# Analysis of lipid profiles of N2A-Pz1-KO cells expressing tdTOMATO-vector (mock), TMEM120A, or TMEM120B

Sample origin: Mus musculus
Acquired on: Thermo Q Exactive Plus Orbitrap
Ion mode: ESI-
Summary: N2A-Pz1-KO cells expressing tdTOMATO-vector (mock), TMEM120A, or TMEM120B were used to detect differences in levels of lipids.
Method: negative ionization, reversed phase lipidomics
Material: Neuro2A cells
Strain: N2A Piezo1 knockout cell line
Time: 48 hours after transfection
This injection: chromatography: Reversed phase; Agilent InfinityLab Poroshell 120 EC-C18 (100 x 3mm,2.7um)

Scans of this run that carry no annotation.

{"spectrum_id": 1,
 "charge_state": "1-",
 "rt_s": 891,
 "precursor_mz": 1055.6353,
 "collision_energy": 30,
 "ms2": {"312.291": 100}}

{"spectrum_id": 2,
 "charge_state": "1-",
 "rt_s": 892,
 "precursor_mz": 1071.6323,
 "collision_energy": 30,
 "ms2": {"134.988": 6, "312.291": 100}}

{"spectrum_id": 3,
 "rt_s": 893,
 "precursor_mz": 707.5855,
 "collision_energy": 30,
 "ms2": {"59.014": 100, "97.030": 5, "391.378": 7, "392.390": 9, "393.393": 12, "617.609": 4, "647.618": 47}}

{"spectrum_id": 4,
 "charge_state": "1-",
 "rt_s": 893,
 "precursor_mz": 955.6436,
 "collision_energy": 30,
 "ms2": {"141.017": 5, "312.291": 100}}

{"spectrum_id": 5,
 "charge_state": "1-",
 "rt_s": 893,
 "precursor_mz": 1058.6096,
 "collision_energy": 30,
 "ms2": {"91.981": 14, "95.978": 13, "97.030": 63, "97.035": 12, "245.922": 12, "312.291": 77, "313.294": 100, "314.298": 71, "796.605": 18, "823.377": 22}}

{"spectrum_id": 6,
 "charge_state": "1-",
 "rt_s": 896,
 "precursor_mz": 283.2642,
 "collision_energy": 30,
 "ms2": {"97.033": 1, "283.264": 100}}

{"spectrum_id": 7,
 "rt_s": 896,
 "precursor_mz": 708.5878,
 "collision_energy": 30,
 "ms2": {"59.014": 100, "97.029": 5, "237.222": 5, "263.239": 4, "366.374": 4, "367.358": 4, "392.390": 18, "648.629": 39}}

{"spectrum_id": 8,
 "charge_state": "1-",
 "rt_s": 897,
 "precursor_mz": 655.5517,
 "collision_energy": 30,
 "ms2": {"59.014": 100, "61.988": 4, "97.029": 14, "201.045": 6}}

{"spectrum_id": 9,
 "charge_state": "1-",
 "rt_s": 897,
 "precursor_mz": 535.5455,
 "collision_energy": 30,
 "ms2": {"73.960": 2, "80.078": 2, "97.031": 4, "245.067": 3, "251.070": 3, "535.546": 100}}

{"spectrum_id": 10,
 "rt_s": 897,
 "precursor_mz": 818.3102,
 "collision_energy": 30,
 "ms2": {"59.014": 100, "97.026": 5, "97.033": 6, "255.233": 18, "281.249": 39, "312.291": 5, "744.554": 13}}

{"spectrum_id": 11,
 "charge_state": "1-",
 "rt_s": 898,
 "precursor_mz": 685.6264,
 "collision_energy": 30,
 "ms2": {"61.988": 5, "121.030": 100}}

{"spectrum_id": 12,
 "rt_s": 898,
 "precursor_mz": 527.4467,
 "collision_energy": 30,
 "ms2": {"97.027": 3, "97.033": 5, "100.992": 1, "238.777": 1, "257.155": 6, "275.165": 3, "527.446": 100}}

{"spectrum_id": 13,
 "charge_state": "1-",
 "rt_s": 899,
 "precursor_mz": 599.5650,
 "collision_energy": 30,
 "ms2": {"97.026": 85, "97.034": 100, "201.826": 53, "283.123": 30, "424.113": 32, "528.707": 31, "574.179": 33, "589.578": 30}}

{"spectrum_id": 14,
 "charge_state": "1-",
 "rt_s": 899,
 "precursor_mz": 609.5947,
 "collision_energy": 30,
 "ms2": {"57.057": 50, "59.014": 100, "75.992": 56, "88.907": 53, "97.030": 97, "101.062": 54, "156.061": 56}}

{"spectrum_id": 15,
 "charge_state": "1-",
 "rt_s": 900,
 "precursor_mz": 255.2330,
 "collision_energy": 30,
 "ms2": {"255.178": 1, "255.233": 100}}

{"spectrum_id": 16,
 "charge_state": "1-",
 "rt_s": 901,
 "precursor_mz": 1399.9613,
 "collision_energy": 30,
 "ms2": {"152.996": 45, "253.217": 100, "279.233": 10, "281.249": 61, "389.211": 18, "407.220": 9, "417.242": 8, "671.467": 36, "699.502": 4, "727.498": 4, "1399.960": 94}}

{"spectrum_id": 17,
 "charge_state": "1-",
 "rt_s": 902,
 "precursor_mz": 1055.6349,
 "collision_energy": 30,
 "ms2": {"312.291": 100}}

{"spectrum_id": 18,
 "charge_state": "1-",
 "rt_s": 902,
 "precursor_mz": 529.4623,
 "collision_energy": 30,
 "ms2": {"68.090": 2, "73.011": 9, "97.030": 4, "215.831": 3, "447.721": 3, "467.480": 3, "473.691": 3, "529.462": 100}}

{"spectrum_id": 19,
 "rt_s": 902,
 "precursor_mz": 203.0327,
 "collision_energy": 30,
 "ms2": {"121.030": 100}}

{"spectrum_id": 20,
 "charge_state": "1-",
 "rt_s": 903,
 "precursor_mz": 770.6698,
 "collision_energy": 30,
 "ms2": {"59.014": 6, "72.106": 11, "121.030": 100, "281.249": 7, "307.264": 7}}

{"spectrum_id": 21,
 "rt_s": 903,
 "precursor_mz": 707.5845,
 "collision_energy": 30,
 "ms2": {"59.014": 100, "647.617": 11}}

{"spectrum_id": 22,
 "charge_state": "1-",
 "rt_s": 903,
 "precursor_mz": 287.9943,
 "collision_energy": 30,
 "ms2": {"59.014": 100, "158.939": 6, "203.974": 9, "227.973": 9}}

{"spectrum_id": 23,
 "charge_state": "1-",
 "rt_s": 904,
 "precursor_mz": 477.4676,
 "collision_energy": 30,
 "ms2": {"53.052": 1, "53.054": 5, "97.030": 1, "228.006": 1, "431.060": 1, "442.285": 1, "477.468": 100}}

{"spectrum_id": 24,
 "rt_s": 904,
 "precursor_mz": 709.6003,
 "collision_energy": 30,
 "ms2": {"59.014": 100, "61.988": 7, "237.223": 8, "238.226": 4, "263.238": 5, "264.242": 5, "349.347": 6, "350.351": 5, "367.381": 5, "392.390": 17, "393.393": 25, "648.631": 4, "649.633": 64}}

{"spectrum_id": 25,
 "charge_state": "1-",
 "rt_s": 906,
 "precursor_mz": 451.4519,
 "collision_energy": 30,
 "ms2": {"82.971": 1, "97.030": 3, "246.189": 1, "451.452": 100}}

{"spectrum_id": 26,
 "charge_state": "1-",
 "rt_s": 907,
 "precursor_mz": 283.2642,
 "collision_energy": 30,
 "ms2": {"71.321": 2, "283.264": 100}}

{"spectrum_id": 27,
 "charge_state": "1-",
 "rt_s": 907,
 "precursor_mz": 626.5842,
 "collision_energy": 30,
 "ms2": {"59.014": 32, "60.017": 5, "61.018": 6, "61.988": 100, "97.026": 14, "97.033": 26, "188.068": 4, "207.251": 11, "618.788": 4}}

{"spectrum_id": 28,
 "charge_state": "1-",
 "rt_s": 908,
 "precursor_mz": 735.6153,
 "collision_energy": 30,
 "ms2": {"59.014": 100, "97.028": 9, "97.034": 6, "270.021": 4, "603.528": 4, "675.653": 8}}

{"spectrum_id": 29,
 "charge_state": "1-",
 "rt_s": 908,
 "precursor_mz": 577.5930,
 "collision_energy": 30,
 "ms2": {"80.918": 4, "97.027": 4, "97.033": 7, "108.113": 3, "112.017": 4, "134.119": 3, "246.942": 3, "577.593": 100}}

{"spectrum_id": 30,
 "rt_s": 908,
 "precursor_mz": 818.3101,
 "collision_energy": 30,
 "ms2": {"59.014": 100, "97.032": 10, "255.233": 14, "281.249": 33, "744.555": 10}}

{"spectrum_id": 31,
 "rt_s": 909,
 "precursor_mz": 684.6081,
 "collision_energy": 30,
 "ms2": {"59.014": 100, "61.988": 11, "72.034": 11, "72.039": 14, "97.027": 6, "97.033": 7, "323.798": 4, "491.757": 4}}

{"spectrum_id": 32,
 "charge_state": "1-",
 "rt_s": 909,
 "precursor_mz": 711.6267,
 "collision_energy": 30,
 "ms2": {"59.014": 23, "61.988": 100, "651.643": 5}}

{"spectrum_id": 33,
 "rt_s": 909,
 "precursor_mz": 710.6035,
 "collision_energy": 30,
 "ms2": {"59.014": 100, "60.017": 5, "61.988": 9, "97.030": 5, "392.391": 9, "393.393": 9, "394.398": 5, "650.640": 32}}

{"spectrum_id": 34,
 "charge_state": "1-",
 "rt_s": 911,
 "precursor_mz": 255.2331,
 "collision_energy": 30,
 "ms2": {"255.178": 1, "255.233": 100, "255.289": 1}}

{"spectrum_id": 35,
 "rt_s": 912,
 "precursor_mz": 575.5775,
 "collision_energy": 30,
 "ms2": {"63.956": 6, "65.976": 6, "97.030": 12, "289.811": 7, "325.362": 6, "551.707": 8, "575.577": 100}}

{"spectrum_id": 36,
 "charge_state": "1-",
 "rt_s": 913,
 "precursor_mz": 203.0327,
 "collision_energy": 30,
 "ms2": {"121.030": 100}}

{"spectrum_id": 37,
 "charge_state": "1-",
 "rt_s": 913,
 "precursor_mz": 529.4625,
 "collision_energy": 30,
 "ms2": {"97.032": 18, "162.058": 4, "236.770": 4, "256.871": 4, "529.460": 100}}

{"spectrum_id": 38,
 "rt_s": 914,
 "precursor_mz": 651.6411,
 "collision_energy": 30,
 "ms2": {"59.014": 100, "97.029": 23, "188.950": 5, "232.976": 10, "244.976": 8, "427.084": 5, "608.834": 4, "643.669": 5}}

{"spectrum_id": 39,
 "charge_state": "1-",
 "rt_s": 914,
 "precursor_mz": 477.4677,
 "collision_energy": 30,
 "ms2": {"53.054": 5, "97.030": 2, "147.137": 1, "371.977": 1, "459.549": 1, "477.468": 100}}

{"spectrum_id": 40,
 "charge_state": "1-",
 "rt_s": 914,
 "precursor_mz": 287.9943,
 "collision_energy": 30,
 "ms2": {"59.014": 100, "158.939": 8, "203.973": 8, "227.973": 9}}
